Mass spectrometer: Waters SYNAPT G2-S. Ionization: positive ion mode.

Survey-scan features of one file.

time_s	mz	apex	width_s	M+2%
94	114.971	4.6e2	28	-
94	250.899	4.2e2	28	-
94	139.988	4.1e2	39	-
94	137.071	4.1e2	24	-
94	130.966	4.1e2	36	-
94	179.917	3.8e2	28	-
94	172.977	2.8e2	36	-
98	140.070	1.2e3	28	-
98	212.103	7.6e2	12	-
98	215.103	6.4e2	12	-
98	112.956	5.1e2	36	-
98	158.962	4.2e2	36	-
98	181.933	3.1e2	31	-
102	226.069	1.3e3	35	-
102	150.092	1.2e3	32	-
102	209.041	7.5e2	28	-
102	301.075	6.2e2	40	-
107	272.125	1.4e3	16	-
110	122.027	1.3e3	24	-
110	122.060	6.9e2	21	-
115	191.070	1.3e3	41	-
115	234.079	1.2e3	29	-
115	243.084	1.1e3	37	-
115	295.079	8.5e2	32	-
119	145.064	1.3e3	49	-
119	274.071	1.1e3	25	-
119	293.113	1.0e3	20	-
119	108.045	9.4e2	24	-
119	176.071	7.5e2	24	-
122	117.071	1.4e3	36	-
127	131.086	1.1e3	69	-
127	210.076	7.4e2	40	-
130	211.095	1.2e3	57	-
135	175.112	1.1e3	45	-
144	181.072	8.7e2	20	-
147	419.092	1.4e3	36	-
147	283.151	1.3e3	32	-
151	159.117	1.1e3	49	-
151	293.135	1.0e3	25	-
151	163.112	9.0e2	70	-
151	201.956	8.3e2	116	-
156	109.102	1.1e3	25	-
156	177.091	6.1e2	37	-
159	281.135	1.2e3	17	-
159	253.142	7.6e2	77	-
159	293.173	6.8e2	33	-
159	267.157	5.1e2	32	-
164	351.093	1.3e3	32	-
164	289.109	9.4e2	40	-
164	291.120	8.2e2	37	-
164	195.100	8.1e2	37	-
164	414.268	5.9e2	78	-
167	176.070	1.3e3	17	-
167	149.058	1.2e3	12	-
167	147.117	1.1e3	49	-
167	173.096	7.8e2	50	-
167	103.054	6.7e2	45	-
167	161.132	6.5e2	48	-
167	187.126	5.3e2	37	-
176	251.090	9.1e2	25	-
176	301.075	8.2e2	53	-
176	323.146	4.7e2	33	-
179	235.093	1.2e3	23	-
179	430.212	8.0e2	32	-
179	175.077	5.1e2	40	-
184	217.123	7.4e2	65	-
184	235.131	7.1e2	53	-
184	269.140	6.1e2	36	-
184	157.102	5.4e2	68	-
187	396.168	1.0e3	20	-
187	231.062	7.3e2	28	-
187	291.125	6.3e2	84	-
187	471.182	5.8e2	25	-
187	411.161	5.0e2	60	-
192	158.961	9.8e2	92	-
192	469.167	8.6e2	28	-
192	481.217	7.1e2	16	-
192	289.103	6.0e2	20	-
192	465.172	6.0e2	28	-
192	153.067	4.1e2	40	-
192	297.168	4.0e2	28	-
192	185.133	3.5e2	44	-
196	243.121	8.8e2	40	-
196	313.112	8.1e2	28	-
196	313.164	5.8e2	25	-
196	187.112	5.4e2	40	-
196	265.142	5.4e2	40	-
196	247.136	5.1e2	33	-
196	429.180	4.5e2	61	-
196	111.969	2.7e2	61	-
200	253.105	1.3e3	15	-
200	136.932	9.7e2	213	-
200	177.054	8.1e2	12	-
200	331.231	6.8e2	16	-
200	374.254	5.4e2	28	-
200	159.081	4.4e2	20	-
200	277.142	3.6e2	59	-
200	391.137	3.5e2	33	-
204	231.102	1.0e3	33	-
204	245.079	5.0e2	56	-
